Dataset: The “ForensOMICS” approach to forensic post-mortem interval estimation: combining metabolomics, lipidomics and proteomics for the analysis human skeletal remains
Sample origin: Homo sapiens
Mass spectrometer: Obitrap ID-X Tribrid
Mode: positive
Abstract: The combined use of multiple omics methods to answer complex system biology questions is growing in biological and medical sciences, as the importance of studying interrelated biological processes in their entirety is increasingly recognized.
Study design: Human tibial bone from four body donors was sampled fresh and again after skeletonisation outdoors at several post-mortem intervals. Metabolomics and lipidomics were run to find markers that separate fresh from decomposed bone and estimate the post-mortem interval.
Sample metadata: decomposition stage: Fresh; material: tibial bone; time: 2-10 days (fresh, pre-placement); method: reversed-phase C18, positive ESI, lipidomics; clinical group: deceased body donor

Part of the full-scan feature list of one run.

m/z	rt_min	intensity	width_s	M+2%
1026.851	7.84	4.9e5	10	-
863.679	7.84	4.8e5	8	-
586.517	7.84	4.7e5	5	-
1016.812	7.84	4.4e5	11	-
806.650	7.84	4.3e5	6	-
940.722	7.84	4.1e5	7	-
876.718	7.84	4.0e5	13	-
760.608	7.84	3.7e5	7	-
839.678	7.84	3.5e5	5	-
813.663	7.84	3.5e5	11	-
822.573	7.84	3.4e5	38	-
932.714	7.84	3.2e5	19	-
858.666	7.84	3.1e5	3	-
774.599	7.84	3.1e5	5	-
744.588	7.85	9.2e5	6	-
880.614	7.85	4.5e5	26	-
518.457	7.85	4.2e5	3	-
1025.839	7.85	3.5e5	13	-
931.698	7.85	3.1e5	5	-
957.682	7.86	4.8e5	5	-
785.652	7.86	3.5e5	5	-
616.959	7.88	4.2e5	7	-
598.086	7.88	3.7e5	9	-
367.337	7.88	3.1e5	14	-
857.598	7.89	1.3e6	17	-
751.553	7.89	1.2e6	8	-
731.491	7.89	1.0e6	9	-
703.540	7.89	8.9e5	47	-
572.432	7.89	7.4e5	18	-
779.584	7.89	6.0e5	4	-
721.506	7.89	5.6e5	8	-
497.424	7.89	4.7e5	20	-
607.763	7.89	4.6e5	8	-
487.361	7.89	4.0e5	4	-
443.335	7.89	4.0e5	6	-
759.522	7.89	3.8e5	10	-
753.423	7.90	3.3e5	3	-
720.589	7.91	1.7e6	6	-
599.503	7.92	1.4e6	6	-
706.495	7.92	1.2e6	5	-
747.406	7.92	5.6e5	5	-
701.410	7.92	4.4e5	6	-
551.310	7.92	3.9e5	4	-
663.656	7.92	3.8e5	3	-
648.429	7.92	3.4e5	4	-
617.513	7.93	1.5e6	7	-
707.493	7.93	1.5e6	8	-
797.652	7.94	2.0e6	6	-
607.391	7.94	7.9e5	4	-
708.584	7.94	7.2e5	4	-
750.521	7.94	7.5e5	8	-
708.437	7.94	7.1e5	7	-
637.114	7.94	3.1e5	13	-
848.660	7.95	4.8e5	10	-
708.570	7.95	4.6e5	4	-
532.439	7.95	3.3e5	4	-
639.496	7.96	9.9e5	9	-
775.631	7.96	3.4e5	6	-
597.751	7.96	3.1e5	3	-
778.618	7.97	8.5e5	10	-
563.068	7.97	7.2e5	52	-
534.052	7.97	6.6e5	12	-
811.648	7.97	5.8e5	21	-
594.947	7.97	3.5e5	8	-
492.364	7.98	3.6e5	6	-
923.637	7.98	3.3e5	12	-
793.064	7.99	4.5e5	6	-
796.626	7.99	3.3e5	10	-
983.696	8.00	7.5e5	9	-
698.556	8.01	5.0e5	5	40
662.572	8.02	1.6e6	7	13
826.675	8.03	1.3e6	8	-
942.707	8.03	1.2e6	8	-
1024.834	8.03	4.8e5	12	-
552.535	8.03	4.0e5	4	-
815.077	8.03	3.3e5	16	-
957.685	8.03	3.2e5	9	-
798.648	8.04	1.1e6	13	-
772.616	8.04	1.1e6	16	-
408.369	8.04	7.9e5	27	-
712.607	8.04	5.9e5	8	-
853.695	8.04	5.8e5	10	-
1052.867	8.04	4.1e5	6	-
616.959	8.04	3.9e5	14	-
658.540	8.04	3.7e5	7	-
612.427	8.04	3.6e5	5	-
593.088	8.04	3.4e5	21	-
1053.769	8.04	3.4e5	9	-
562.517	8.05	4.6e5	3	-
828.656	8.05	4.0e5	4	-
684.577	8.05	3.5e5	5	-
665.797	8.05	3.3e5	4	-
827.678	8.06	6.5e5	8	-
533.718	8.06	6.4e5	17	-
815.643	8.06	4.5e5	7	-
636.446	8.06	4.4e5	14	-
773.620	8.06	4.3e5	19	-
549.062	8.06	4.1e5	22	-
889.694	8.06	3.2e5	4	-
804.634	8.07	1.3e6	7	-
